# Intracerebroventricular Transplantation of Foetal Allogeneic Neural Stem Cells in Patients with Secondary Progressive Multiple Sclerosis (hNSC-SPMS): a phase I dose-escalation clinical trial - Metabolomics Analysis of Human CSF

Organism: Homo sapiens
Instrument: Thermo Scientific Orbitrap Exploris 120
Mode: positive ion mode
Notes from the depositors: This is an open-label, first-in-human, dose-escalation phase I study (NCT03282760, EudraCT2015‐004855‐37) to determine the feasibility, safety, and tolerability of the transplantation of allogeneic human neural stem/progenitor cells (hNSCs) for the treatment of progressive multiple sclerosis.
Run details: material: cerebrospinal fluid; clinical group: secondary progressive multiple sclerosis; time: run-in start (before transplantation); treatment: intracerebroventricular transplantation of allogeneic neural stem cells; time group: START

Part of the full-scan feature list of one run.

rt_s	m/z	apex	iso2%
154	612.200	1.5e5	29
154	363.251	1.4e5	-
154	493.043	1.3e5	-
154	688.162	6.7e4	-
154	523.183	6.6e4	-
154	433.065	4.1e4	-
154	539.048	2.1e5	-
154	637.109	1.6e5	-
154	617.155	1.1e5	24
154	693.118	1.1e5	-
154	363.930	9.4e4	-
154	632.154	8.3e4	-
154	639.107	6.5e4	-
154	229.141	5.1e4	-
155	168.055	5.3e5	-
155	73.046	3.4e5	-
155	415.303	3.4e5	-
155	264.090	3.2e5	-
155	301.059	2.7e5	-
155	517.050	2.6e5	-
155	443.240	2.3e5	-
155	375.095	2.0e5	-
155	249.059	1.9e5	-
155	121.403	1.7e5	-
155	505.152	1.6e5	-
155	357.067	1.5e5	-
155	359.028	1.5e5	-
155	243.071	1.0e5	-
155	543.072	6.6e5	-
155	545.069	3.6e5	-
155	270.978	3.4e5	-
155	621.089	2.8e5	-
155	300.061	2.6e5	-
155	191.071	2.4e5	-
155	469.083	1.9e5	-
155	283.048	1.8e5	-
155	228.956	1.7e5	-
155	242.074	1.4e5	-
155	261.131	1.3e5	-
155	217.105	1.2e5	-
155	499.904	1.1e5	-
155	508.189	5.5e5	22
155	177.040	2.9e5	-
155	838.839	2.6e5	-
155	906.826	2.4e5	-
155	225.043	2.1e5	-
155	382.045	2.0e5	-
155	207.087	1.4e5	-
155	207.030	1.1e5	-
155	67.042	1.1e5	-
155	208.033	1.0e5	-
155	136.048	7.9e4	-
156	702.864	5.4e5	-
156	713.107	5.3e5	28
156	150.044	4.8e5	-
156	484.151	4.7e5	-
156	932.206	4.2e5	37
156	770.851	4.1e5	-
156	426.218	4.1e5	-
156	608.877	3.6e5	-
156	207.033	2.7e5	-
156	174.040	2.3e5	-
156	437.194	2.3e5	-
156	282.051	2.1e5	-
156	338.109	2.0e5	-
156	510.093	1.9e5	-
156	80.037	1.6e5	-
156	692.835	1.4e5	-
156	147.064	1.3e5	-
156	147.066	1.3e5	-
156	744.852	1.1e5	-
156	323.077	8.5e4	-
156	69.045	1.6e5	-
156	303.253	5.1e5	-
156	931.205	4.1e5	-
156	140.068	2.7e5	-
156	285.242	2.7e5	-
156	632.153	2.3e5	-
156	395.277	6.8e4	-
156	425.324	1.7e5	-
156	79.029	1.1e5	-
157	270.279	6.8e5	-
157	561.111	5.6e5	20
157	283.224	1.8e5	-
157	298.347	1.7e5	-
157	617.156	1.4e5	-
157	693.476	1.2e5	-
157	790.248	1.0e5	54
157	879.168	8.9e4	-
157	184.986	7.1e4	-
157	105.954	6.7e4	-
157	712.165	6.6e4	-
157	926.250	6.0e4	-
157	927.252	5.9e4	-
157	785.186	5.8e4	-
157	781.188	4.7e5	49
157	704.212	4.1e5	18
157	121.966	2.4e5	-
157	612.200	1.7e5	31
157	123.964	1.6e5	-
